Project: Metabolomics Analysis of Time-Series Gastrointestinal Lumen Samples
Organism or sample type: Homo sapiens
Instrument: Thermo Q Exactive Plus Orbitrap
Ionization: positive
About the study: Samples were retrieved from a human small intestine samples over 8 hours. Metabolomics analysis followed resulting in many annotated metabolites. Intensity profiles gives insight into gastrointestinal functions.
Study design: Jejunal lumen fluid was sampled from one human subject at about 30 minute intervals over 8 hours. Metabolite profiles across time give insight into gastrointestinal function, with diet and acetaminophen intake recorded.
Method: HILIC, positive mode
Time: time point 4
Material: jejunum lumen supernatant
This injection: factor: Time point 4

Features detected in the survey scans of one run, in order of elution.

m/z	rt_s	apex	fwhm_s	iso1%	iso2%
122.0968	549	8.5e5	9	-	-
234.1095	549	3.5e5	3	-	-
88.0759	550	2.6e6	11	-	-
390.1981	550	1.3e6	5	16	-
183.0868	550	7.4e5	5	9	-
218.1142	550	1.9e6	3	10	-
397.2204	550	3.8e5	3	-	-
674.3511	550	2.7e5	4	74	-
278.1356	550	2.2e5	4	-	-
248.1249	551	2.0e6	3	11	-
72.0810	551	1.7e6	3	-	-
358.1621	551	1.4e6	3	12	-
116.1073	551	8.8e5	5	10	-
291.0696	551	6.1e5	3	-	-
214.0354	551	5.7e5	2	-	-
214.1508	551	5.0e5	9	-	-
240.0964	551	5.0e5	3	-	-
588.2640	551	2.8e5	3	15	-
380.1554	551	2.4e5	3	-	-
260.1978	551	2.6e6	3	13	-
484.2529	551	2.1e6	3	23	4
77.0388	551	1.8e6	35	-	-
102.1280	551	1.3e6	3	-	-
267.1020	551	3.3e5	3	-	-
317.2194	551	3.2e5	3	-	-
459.2940	551	2.7e5	3	-	-
509.1492	552	6.7e5	3	20	-
306.1604	552	6.6e5	3	-	-
506.2348	552	5.0e5	3	18	-
86.0967	552	2.7e5	4	-	-
417.2469	552	2.3e5	3	-	-
333.1414	553	5.9e5	3	-	-
355.1234	553	5.2e5	3	15	-
383.2049	553	2.3e5	4	-	-
83.0606	554	6.8e5	3	-	-
118.0654	554	2.4e6	8	-	-
226.0804	554	1.7e6	3	7	-
187.0719	554	1.2e6	3	-	-
186.0879	554	9.2e5	2	8	-
206.1527	554	5.1e5	5	27	-
229.0804	554	4.6e5	4	-	-
84.0446	554	2.6e5	3	-	-
290.1357	554	2.3e5	4	-	-
278.1542	555	2.4e6	3	13	4
249.1089	555	2.0e6	3	11	-
72.0810	555	1.6e6	3	-	-
116.1073	555	8.2e5	7	-	-
90.0916	555	7.7e5	5	-	-
231.0989	555	6.6e5	3	-	-
308.1776	555	4.6e5	3	38	-
347.2301	555	4.0e5	3	-	-
615.3478	555	3.9e5	4	36	-
271.0909	555	3.2e5	3	-	-
207.0982	555	1.8e6	4	7	-
102.1280	555	1.3e6	4	-	-
214.0327	555	6.5e5	15	11	-
455.2264	555	3.3e5	3	-	-
331.1624	555	2.8e5	8	-	-
205.0826	556	1.3e6	5	11	-
571.3216	556	1.2e6	4	31	7
372.1888	556	6.7e5	6	18	-
227.0646	556	3.8e5	6	19	-
195.1232	556	2.5e5	69	-	-
432.2826	556	2.4e5	3	-	-
366.1396	556	6.7e5	3	16	-
114.0917	556	6.5e5	14	-	-
286.1645	556	5.7e5	4	26	-
552.1911	556	3.2e5	2	-	-
651.3111	556	2.6e5	3	-	-
535.2890	556	2.3e6	3	30	6
179.1290	556	8.7e5	4	23	-
357.2506	556	5.7e5	4	19	-
356.1939	557	6.4e5	4	17	-
347.1571	557	3.4e5	3	-	-
462.1942	557	2.9e5	3	55	-
255.1459	557	1.0e6	4	15	-
256.0912	557	8.8e5	3	-	-
270.1076	557	3.1e5	2	-	-
163.0718	558	2.4e6	3	5	-
234.1092	558	2.2e6	3	9	-
248.1249	558	1.9e6	3	10	-
327.1285	558	1.7e6	3	11	-
319.1411	558	6.9e5	5	27	-
185.0539	558	6.1e5	3	-	-
346.1731	558	1.3e6	3	15	-
88.0759	559	2.6e6	3	-	-
77.0389	559	1.4e6	4	-	-
102.1280	559	1.4e6	3	-	-
497.1489	559	4.6e5	7	19	-
522.2044	559	4.1e5	3	41	-
175.1446	559	1.7e6	3	7	-
349.1728	559	9.9e5	3	12	-
90.0916	559	7.6e5	5	-	-
214.1477	559	6.4e5	4	11	-
226.0804	559	5.9e5	3	-	-
298.1020	559	4.1e5	3	-	-
275.1359	559	2.9e5	3	-	-
802.3442	560	9.2e5	3	106	-
122.0968	560	8.4e5	7	-	-
189.1352	560	6.9e5	3	-	-
95.0494	560	5.0e5	14	9	-
223.0756	560	3.4e5	3	-	-
501.2314	560	2.7e5	3	16	-
272.1364	560	2.4e5	3	-	-
102.1280	560	1.3e6	1	-	-
371.6911	560	9.8e5	3	-	-
720.3699	560	4.1e5	4	39	-
238.0388	560	2.4e5	5	-	-
401.1617	560	2.2e5	3	-	-
277.1039	561	2.4e6	3	11	-
344.1398	561	1.9e6	3	14	4
190.0828	561	9.9e5	3	-	-
212.0651	561	8.3e5	2	-	-
259.0933	561	4.7e5	3	-	-
742.3771	561	2.6e5	2	-	-
375.2361	561	2.4e5	4	-	-
363.1520	561	2.3e5	3	-	-
306.1307	561	2.3e5	4	-	-
72.0810	561	1.8e6	3	-	-
281.6593	561	1.0e6	4	35	-
122.0967	561	8.6e5	4	-	-
562.3114	561	7.5e5	3	29	-
360.1511	561	6.3e5	9	15	-
299.0859	561	4.4e5	3	-	-
91.0584	561	3.6e5	8	-	-
209.1291	561	2.9e5	4	-	-
623.3161	561	2.7e5	3	-	-
313.1127	561	2.5e5	2	-	-
387.1499	562	5.1e5	3	-	-
365.1677	562	4.7e5	2	-	-
304.1625	562	4.1e5	3	-	-
134.0452	562	3.9e5	8	-	-
496.2779	562	2.5e5	3	-	-
83.0606	562	7.0e5	9	4	-
100.1123	562	5.0e5	54	-	-
338.1833	563	1.1e6	4	16	-
214.0320	563	5.9e5	2	-	-
470.1875	563	3.8e5	3	-	-
505.2267	563	9.0e5	3	31	-
448.2052	563	7.3e5	3	20	-
527.2088	563	4.2e5	3	19	-
225.1239	563	3.5e5	6	-	-
257.0754	563	2.4e5	3	-	-
235.0933	564	9.9e5	2	11	-
217.0327	564	2.3e5	11	-	-
89.1076	564	1.7e6	3	4	-
462.2196	565	8.2e5	3	17	-
163.0718	565	7.1e5	3	-	-
434.1880	565	6.7e5	3	18	-
398.2047	565	2.3e5	3	-	-
88.0759	565	2.3e6	2	-	-
256.0913	565	9.0e5	3	11	-
284.0863	565	7.2e5	2	-	-
204.0986	565	6.6e5	3	-	-
253.0861	565	4.5e5	4	-	-
226.0803	565	3.3e5	3	-	-
262.1043	566	2.4e6	3	12	-
295.0970	566	6.5e5	2	-	-
503.7528	566	5.0e5	3	42	-
500.2841	566	5.0e5	4	24	-
374.1683	566	3.8e5	3	-	-
396.1502	566	2.9e5	2	-	-
420.1887	566	2.4e5	3	41	-
102.1280	566	1.4e6	3	-	-
261.1203	566	3.8e5	3	-	-
347.2300	566	3.6e5	5	-	-
161.1289	566	3.2e5	5	-	-
214.0858	567	2.5e6	5	-	-
305.1465	567	2.0e6	3	11	-
390.2252	567	4.8e5	3	35	-
214.1511	567	3.3e5	2	-	-
569.2696	567	2.5e5	2	-	-
280.0971	567	9.7e5	2	-	-
522.2045	567	9.1e5	3	21	-
327.1286	567	9.1e5	4	13	-
83.0606	567	7.3e5	3	-	-
312.1676	567	6.0e5	3	-	-
258.1098	567	4.8e5	5	-	-
324.1675	567	4.8e5	6	-	-
217.0826	567	3.9e5	3	-	-
257.1251	567	3.4e5	2	-	-
310.1771	568	1.8e6	5	18	-
246.1821	568	1.6e6	3	11	-
297.1179	568	3.2e5	3	-	-
438.2362	568	2.9e5	3	-	-
295.1145	568	1.4e6	8	-	-
264.1197	568	4.5e5	3	-	-
306.1307	568	3.7e5	3	-	-
263.0884	568	2.4e5	3	-	-
397.2387	569	8.1e5	4	36	-
367.1985	569	2.7e5	3	-	-
343.1234	569	2.6e5	5	-	-
344.1575	569	2.5e5	2	-	-
214.1463	569	6.1e5	6	-	-
74.0987	569	2.3e5	3	-	-
766.3698	569	6.6e5	3	75	-
298.1020	569	5.5e5	3	-	-
221.0774	569	3.3e5	3	-	-
333.1412	569	3.0e5	3	-	-
561.3012	569	2.5e5	3	-	-
